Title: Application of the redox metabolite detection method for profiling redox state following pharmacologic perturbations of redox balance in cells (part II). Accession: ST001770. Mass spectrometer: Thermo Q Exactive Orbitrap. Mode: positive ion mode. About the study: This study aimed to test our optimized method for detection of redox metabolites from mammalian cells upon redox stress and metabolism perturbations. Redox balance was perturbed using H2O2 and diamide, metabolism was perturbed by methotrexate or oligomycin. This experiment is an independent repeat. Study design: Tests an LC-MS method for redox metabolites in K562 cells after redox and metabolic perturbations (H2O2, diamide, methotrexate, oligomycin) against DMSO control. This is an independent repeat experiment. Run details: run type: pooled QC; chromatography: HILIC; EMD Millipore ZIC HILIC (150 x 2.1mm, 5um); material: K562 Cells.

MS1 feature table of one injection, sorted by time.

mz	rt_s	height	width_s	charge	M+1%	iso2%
162.997	432	2.7e5	72	-	-	-
270.144	432	2.1e5	15	-	-	-
448.990	432	1.9e5	37	-	-	-
374.042	432	1.8e5	15	-	-	-
158.096	432	1.6e5	15	-	-	-
235.169	432	1.2e5	52	-	-	-
384.143	435	9.6e5	9	1	16	-
116.036	435	8.5e5	15	-	-	-
116.084	435	6.8e5	11	-	-	-
786.163	435	6.2e5	17	1	32	-
116.056	435	6.1e5	13	-	-	-
199.180	435	5.5e5	248	-	-	-
217.118	435	4.9e5	32	-	-	-
192.575	435	4.7e5	9	-	-	-
253.115	435	3.8e5	13	-	-	-
352.061	435	3.7e5	15	-	-	-
390.148	435	3.5e5	13	-	-	-
121.081	435	3.3e5	15	-	-	-
310.106	435	3.3e5	11	-	-	-
75.076	435	2.9e5	15	-	-	-
236.998	435	2.7e5	17	-	-	-
234.982	435	2.6e5	26	-	-	-
154.026	435	2.6e5	17	-	-	-
269.080	435	2.5e5	9	-	-	-
297.079	435	2.3e5	13	-	-	-
445.129	435	2.2e5	9	-	-	-
279.158	435	2.2e5	237	-	-	-
178.122	435	1.6e5	46	-	-	-
179.106	435	1.2e5	50	-	-	-
157.097	435	1.1e5	11	-	-	-
406.125	435	1.1e5	11	-	-	-
82.014	435	1.0e5	28	-	-	-
327.158	437	1.1e6	19	-	-	-
116.064	437	9.9e5	15	-	-	-
228.086	437	9.8e5	17	-	-	-
192.074	437	6.9e5	19	-	-	-
116.080	437	5.6e5	9	-	-	-
483.229	437	3.9e5	9	-	-	-
115.900	437	3.9e5	11	-	-	-
116.102	437	3.7e5	6	-	-	-
116.242	437	3.3e5	9	-	-	-
354.202	437	3.0e5	17	-	-	-
433.330	437	2.9e5	106	-	-	-
499.206	437	2.9e5	9	-	-	-
203.223	437	2.2e5	65	-	-	-
116.088	437	2.1e5	9	-	-	-
227.079	437	1.6e5	9	-	-	-
255.008	437	1.6e5	50	-	-	-
251.054	437	1.5e5	26	-	-	-
378.996	437	1.3e5	13	-	-	-
300.201	437	9.7e4	11	-	-	-
160.097	439	4.6e5	15	-	-	-
154.044	439	2.6e5	165	-	-	-
191.164	439	1.9e5	78	-	-	-
248.076	439	1.8e5	19	-	-	-
84.044	439	8.3e4	13	-	-	-
152.047	441	7.3e5	229	-	-	-
211.105	441	6.3e5	13	-	-	-
575.129	441	6.3e5	19	1	29	-
116.078	441	5.7e5	15	-	-	-
371.150	441	2.5e5	15	-	-	-
372.958	441	2.4e5	15	-	-	-
144.102	441	2.4e5	13	-	-	-
273.107	441	2.0e5	24	-	-	-
455.169	441	1.7e5	13	-	-	-
143.081	441	1.7e5	13	-	-	-
219.174	441	1.6e5	26	-	-	-
351.979	441	1.6e5	17	-	-	-
328.161	441	1.5e5	9	-	-	-
251.185	441	1.3e5	11	-	-	-
440.205	441	1.1e5	15	-	-	-
101.107	441	1.1e5	17	-	-	-
219.195	441	1.1e5	9	-	-	-
182.071	443	3.5e5	11	-	-	-
378.138	443	2.0e5	11	-	-	-
117.077	443	2.0e5	9	-	-	-
172.120	443	1.9e5	11	-	-	-
788.612	443	1.5e5	17	-	-	-
125.071	443	1.5e5	11	-	-	-
421.334	443	1.2e5	65	-	-	-
227.048	443	1.1e5	13	-	-	-
344.133	443	1.1e5	15	-	-	-
310.150	443	8.1e4	13	-	-	-
83.060	443	8.0e4	37	-	-	-
126.102	445	2.7e5	11	-	-	-
352.972	445	2.2e5	13	-	-	-
381.179	445	2.2e5	13	-	-	-
261.120	445	2.2e5	19	-	-	-
182.092	445	2.0e5	11	-	-	-
301.031	445	2.0e5	13	-	-	-
248.016	445	1.7e5	26	-	-	-
394.940	445	1.4e5	17	-	-	-
215.064	445	1.2e5	9	-	-	-
109.076	445	9.3e4	9	-	-	-
375.042	445	9.1e4	11	-	-	-
496.145	445	8.9e4	11	-	-	-
366.115	445	8.3e4	9	-	-	-
177.113	445	8.0e4	17	-	-	-
264.079	445	6.6e4	15	-	-	-
226.045	447	8.9e5	17	-	-	-
188.101	447	8.9e5	13	-	-	-
285.057	447	5.4e5	17	-	-	-
121.065	447	4.8e5	13	-	-	-
277.089	447	3.6e5	13	-	-	-
171.090	447	3.6e5	15	-	-	-
220.037	447	3.3e5	13	-	-	-
219.097	447	3.1e5	17	-	-	-
118.065	447	3.1e5	13	-	-	-
142.096	447	2.2e5	13	-	-	-
171.074	447	1.9e5	13	-	-	-
91.054	447	1.8e5	15	-	-	-
122.096	447	1.7e5	78	-	-	-
191.105	447	1.5e5	13	-	-	-
236.998	447	1.3e5	41	-	-	-
582.271	447	1.1e5	24	-	-	-
127.076	447	1.1e5	13	-	-	-
444.149	447	1.0e5	9	-	-	-
107.049	447	9.8e4	13	-	-	-
130.086	447	8.5e4	15	-	-	-
440.942	447	7.7e4	17	-	-	-
187.107	447	5.1e4	9	-	-	-
174.085	450	7.5e5	15	-	-	-
263.076	450	6.4e5	22	-	-	-
182.074	450	3.4e5	9	-	-	-
183.078	450	3.0e5	17	-	-	-
175.058	450	2.5e5	13	-	-	-
130.067	450	1.9e5	13	-	-	-
139.123	450	1.6e5	71	-	-	-
146.980	450	1.5e5	56	-	-	-
236.072	450	1.4e5	19	-	-	-
431.384	450	1.4e5	63	-	-	-
385.218	450	1.3e5	9	-	-	-
244.165	450	1.2e5	9	-	-	-
198.076	450	1.1e5	17	-	-	-
245.076	450	1.1e5	9	-	-	-
446.069	450	1.1e5	9	-	-	-
116.037	450	1.0e5	9	-	-	-
261.054	450	9.9e4	13	-	-	-
162.076	450	9.4e4	15	-	-	-
227.175	450	9.4e4	30	-	-	-
182.016	450	8.6e4	9	-	-	-
241.079	450	8.3e4	11	-	-	-
560.469	450	7.7e4	9	-	-	-
144.138	450	7.5e4	9	-	-	-
160.043	450	7.5e4	20	-	-	-
98.984	450	5.4e4	11	-	-	-
308.133	451	1.5e5	20	-	-	-
207.105	452	1.5e5	15	-	-	-
428.274	452	1.2e5	26	-	-	-
233.046	452	1.0e5	13	-	-	-
440.053	452	1.0e5	15	-	-	-
286.103	452	9.3e4	13	-	-	-
353.120	452	7.7e4	11	-	-	-
128.070	452	7.5e4	17	-	-	-
429.100	452	6.7e4	11	-	-	-
111.055	452	5.9e4	13	-	-	-
189.087	454	2.4e5	17	-	-	-
210.196	454	1.1e5	54	-	-	-
150.076	454	8.4e4	13	-	-	-
150.058	454	8.2e4	50	-	-	-
372.065	454	8.0e4	17	-	-	-
304.247	454	7.5e4	13	-	-	-
260.196	454	7.3e4	15	-	-	-
132.065	454	7.1e4	15	-	-	-
285.199	454	6.8e4	13	-	-	-
157.133	454	5.9e4	11	-	-	-
235.128	456	1.5e5	13	-	-	-
172.133	456	6.8e4	9	-	-	-
175.043	456	6.8e4	11	-	-	-
120.081	456	6.6e4	11	-	-	-
224.058	458	1.8e5	17	-	-	-
128.953	458	1.4e5	17	-	-	-
144.065	458	1.1e5	13	-	-	-
285.091	458	9.3e4	11	-	-	-
195.101	458	8.2e4	17	-	-	-
155.107	458	7.8e4	17	-	-	-
163.075	458	7.1e4	11	-	-	-
684.200	458	6.2e4	9	-	-	-
178.122	458	5.2e4	11	-	-	-
220.133	458	4.9e4	9	-	-	-
276.143	460	3.3e5	13	-	-	-
123.040	460	2.8e5	111	-	-	-
417.209	460	1.8e5	13	-	-	-
161.092	460	1.3e5	15	-	-	-
146.092	460	1.1e5	9	-	-	-
230.113	460	1.0e5	24	-	-	-
610.182	460	1.0e5	67	-	-	-
156.987	460	8.7e4	20	-	-	-
400.243	460	7.3e4	17	-	-	-
374.062	460	7.1e4	17	-	-	-
272.112	460	6.4e4	11	-	-	-
436.341	460	5.9e4	15	-	-	-
163.109	463	4.8e5	15	-	-	-
448.363	463	1.2e5	61	-	-	-
153.041	463	1.1e5	15	-	-	-
162.106	465	9.8e5	11	-	-	-
162.120	465	8.3e5	7	-	-	-
236.014	465	3.4e5	30	-	-	-
233.063	465	2.9e5	20	-	-	-
162.123	465	2.6e5	11	-	-	-
307.064	465	1.4e5	17	-	-	-
285.081	465	1.1e5	20	-	-	-
225.098	465	1.1e5	26	-	-	-
177.113	465	8.9e4	37	-	-	-
147.114	465	8.0e4	9	-	-	-
279.101	467	2.3e5	119	-	-	-
162.166	467	1.8e5	17	-	-	-
371.112	467	1.2e5	13	-	-	-
97.991	467	1.1e5	52	-	-	-
172.169	467	9.3e4	26	-	-	-
532.439	467	9.3e4	9	-	-	-
488.357	467	8.3e4	37	-	-	-
119.085	469	1.3e5	76	-	-	-
134.081	469	1.2e5	17	-	-	-
252.997	469	1.0e5	54	-	-	-
407.110	469	9.7e4	13	-	-	-
173.055	469	9.5e4	15	-	-	-
159.117	469	9.2e4	39	-	-	-
283.000	469	7.8e4	9	-	-	-
90.091	469	6.9e4	41	-	-	-
163.042	469	5.3e4	9	-	-	-
168.066	469	5.0e4	11	-	-	-
100.039	469	4.8e4	9	-	-	-
213.063	471	3.6e5	15	-	-	-
832.111	471	2.5e5	15	1	36	-
392.192	471	1.6e5	15	-	-	-
129.066	471	1.4e5	15	-	-	-
244.066	471	1.3e5	15	-	-	-
192.086	471	1.2e5	9	-	-	-
532.084	471	1.1e5	13	-	-	-
251.075	471	1.1e5	13	-	-	-
394.082	471	9.8e4	17	-	-	-
203.041	471	9.5e4	9	-	-	-
143.019	471	8.2e4	13	-	-	-
854.089	471	8.2e4	15	-	-	-
392.105	471	7.9e4	9	-	-	-
160.097	471	7.1e4	9	-	-	-
155.019	471	5.7e4	13	-	-	-
762.591	471	5.0e4	9	-	-	-
213.123	474	1.0e6	15	1	12	-
277.089	474	9.7e5	13	-	-	-
156.102	474	9.5e5	11	1	8	-
176.111	474	7.1e5	13	-	-	-
147.022	474	4.9e5	28	-	-	-
230.186	474	4.0e5	20	-	-	-
127.039	474	3.7e5	17	-	-	-
89.034	474	3.1e5	22	-	-	-
405.569	474	2.2e5	15	-	-	-
416.554	474	1.8e5	13	-	-	-
112.076	474	1.7e5	13	-	-	-
413.083	474	1.7e5	15	-	-	-
414.140	474	1.6e5	11	-	-	-
316.187	474	1.3e5	22	-	-	-
186.076	474	9.3e4	20	-	-	-
203.139	474	9.2e4	11	-	-	-
129.102	474	9.0e4	9	-	-	-
115.123	474	8.1e4	30	-	-	-
166.107	474	8.0e4	26	-	-	-
383.103	474	7.7e4	15	-	-	-
284.135	474	7.6e4	9	-	-	-
212.084	474	7.5e4	11	-	-	-
399.080	474	7.4e4	11	-	-	-
97.028	474	6.7e4	11	-	-	-
372.065	474	6.3e4	26	-	-	-
436.341	474	5.6e4	28	-	-	-
202.082	476	1.1e6	15	1	6	-
145.049	476	6.0e5	15	-	-	-
198.097	476	5.9e5	15	-	-	-
391.101	476	5.3e5	15	-	-	-
219.026	476	4.8e5	13	-	-	-
249.108	476	3.8e5	13	-	-	-
85.028	476	3.7e5	17	-	-	-
261.120	476	3.4e5	17	-	-	-
193.094	476	3.0e5	20	-	-	-
386.146	476	2.0e5	13	-	-	-
220.070	476	1.6e5	11	-	-	-
390.105	476	1.6e5	15	-	-	-
274.187	476	1.5e5	15	-	-	-
221.113	476	1.2e5	13	-	-	-
143.081	476	1.2e5	13	-	-	-
281.029	476	1.1e5	13	-	-	-
624.170	476	1.0e5	13	-	-	-
732.551	476	9.2e4	11	-	-	-
407.075	476	8.7e4	11	-	-	-
414.177	476	8.5e4	20	-	-	-
226.025	476	8.1e4	17	-	-	-
576.410	476	8.0e4	30	-	-	-
222.097	476	7.1e4	20	-	-	-
282.221	476	6.4e4	24	-	-	-
212.105	476	6.3e4	9	-	-	-
293.063	476	6.3e4	11	-	-	-
84.081	476	6.2e4	17	-	-	-
451.302	476	5.8e4	15	-	-	-
376.026	478	5.5e5	37	-	-	-
241.129	478	4.8e5	13	-	-	-
163.060	478	1.3e5	15	-	-	-
230.006	478	1.3e5	43	-	-	-
147.162	478	1.2e5	28	-	-	-
256.081	478	9.4e4	13	-	-	-
788.612	478	8.9e4	30	-	-	-
355.233	478	8.5e4	11	-	-	-
304.247	478	8.0e4	30	-	-	-
246.108	478	7.9e4	13	-	-	-
389.214	478	7.7e4	15	-	-	-
401.114	478	7.6e4	20	-	-	-
154.134	478	6.6e4	22	-	-	-
195.074	478	6.2e4	17	-	-	-
74.060	478	5.4e4	17	-	-	-
226.128	478	5.0e4	9	-	-	-
244.129	480	7.2e5	15	1	12	-
314.084	480	5.3e5	15	1	12	-
130.086	480	2.0e5	15	-	-	-
405.189	480	1.6e5	20	-	-	-
440.205	480	9.4e4	15	-	-	-
399.144	480	7.9e4	46	-	-	-
337.160	480	7.7e4	11	-	-	-
213.094	480	6.3e4	15	-	-	-
582.271	480	5.6e4	13	-	-	-
287.134	480	5.4e4	11	-	-	-
378.021	480	5.2e4	13	-	-	-
440.266	480	5.0e4	13	-	-	-
383.217	480	4.8e4	9	-	-	-
149.026	482	6.3e5	13	-	-	-
274.091	482	4.9e5	15	-	-	-
204.009	482	2.6e5	11	-	-	-
210.017	482	1.2e5	11	-	-	-
172.067	482	9.9e4	9	-	-	-
181.008	482	9.7e4	20	-	-	-
471.292	482	8.2e4	13	-	-	-
160.043	482	6.7e4	26	-	-	-
126.055	482	6.7e4	9	-	-	-
192.138	482	6.4e4	20	-	-	-
156.987	482	5.9e4	11	-	-	-
265.179	482	5.6e4	11	-	-	-
415.211	482	5.6e4	9	-	-	-
172.133	482	5.5e4	15	-	-	-
102.055	482	5.3e4	15	-	-	-
236.149	484	2.2e5	17	-	-	-
224.112	484	1.9e5	17	-	-	-
226.082	484	1.0e5	22	-	-	-
464.373	484	9.1e4	54	-	-	-
247.128	487	5.8e5	17	1	10	-
209.003	487	2.4e5	11	-	-	-
288.166	487	1.1e5	13	-	-	-
225.048	487	1.0e5	13	-	-	-
100.076	487	9.7e4	24	-	-	-
243.108	487	8.5e4	22	-	-	-
152.128	487	6.7e4	24	-	-	-
100.039	487	5.2e4	13	-	-	-
155.106	487	5.1e4	15	-	-	-
144.138	487	4.9e4	13	-	-	-
279.118	489	5.4e5	15	-	-	-
207.086	489	1.9e5	15	-	-	-
270.154	489	1.4e5	11	-	-	-
377.030	489	1.1e5	20	-	-	-
242.123	489	1.0e5	11	-	-	-
263.052	489	6.5e4	11	-	-	-
227.175	489	6.1e4	15	-	-	-
185.055	489	5.9e4	11	-	-	-
664.460	489	4.8e4	9	-	-	-
344.090	491	9.7e5	13	1	13	-
361.207	491	3.1e5	13	-	-	-
530.997	491	2.8e5	9	-	-	-
231.145	491	2.1e5	15	-	-	-
213.015	491	1.2e5	11	-	-	-
283.139	491	8.3e4	13	-	-	-
184.181	491	7.1e4	32	-	-	-
150.112	491	6.8e4	24	-	-	-
83.060	491	6.6e4	17	-	-	-
526.431	491	6.4e4	11	-	-	-
211.169	491	6.1e4	13	-	-	-
261.107	491	5.9e4	9	-	-	-
438.378	491	5.5e4	9	-	-	-
244.118	491	5.2e4	11	-	-	-
120.055	491	5.2e4	20	-	-	-
203.102	493	7.4e5	19	1	11	-
204.086	493	4.5e5	13	-	-	-
406.131	493	1.7e5	41	-	-	-
117.066	493	1.7e5	15	-	-	-
276.144	493	1.5e5	13	-	-	-
221.113	493	8.9e4	13	-	-	-
150.076	493	8.8e4	17	-	-	-
186.076	493	8.7e4	13	-	-	-
334.139	493	7.6e4	11	-	-	-
170.129	493	6.1e4	24	-	-	-
463.146	493	4.9e4	11	-	-	-
574.056	493	4.7e4	9	-	-	-
259.092	495	7.0e5	15	-	-	-
269.039	495	6.6e5	13	-	-	-
260.123	495	2.1e5	22	-	-	-
395.132	495	2.1e5	15	1	33	-
523.053	495	1.5e5	13	-	-	-
565.055	495	1.2e5	9	-	-	-
666.130	495	1.0e5	13	-	-	-
98.984	495	7.0e4	17	-	-	-
762.589	495	5.7e4	9	-	-	-
560.469	495	5.6e4	22	-	-	-
398.008	497	2.5e5	35	-	-	-
365.050	497	1.5e5	9	-	-	-
185.967	497	1.3e5	15	-	-	-
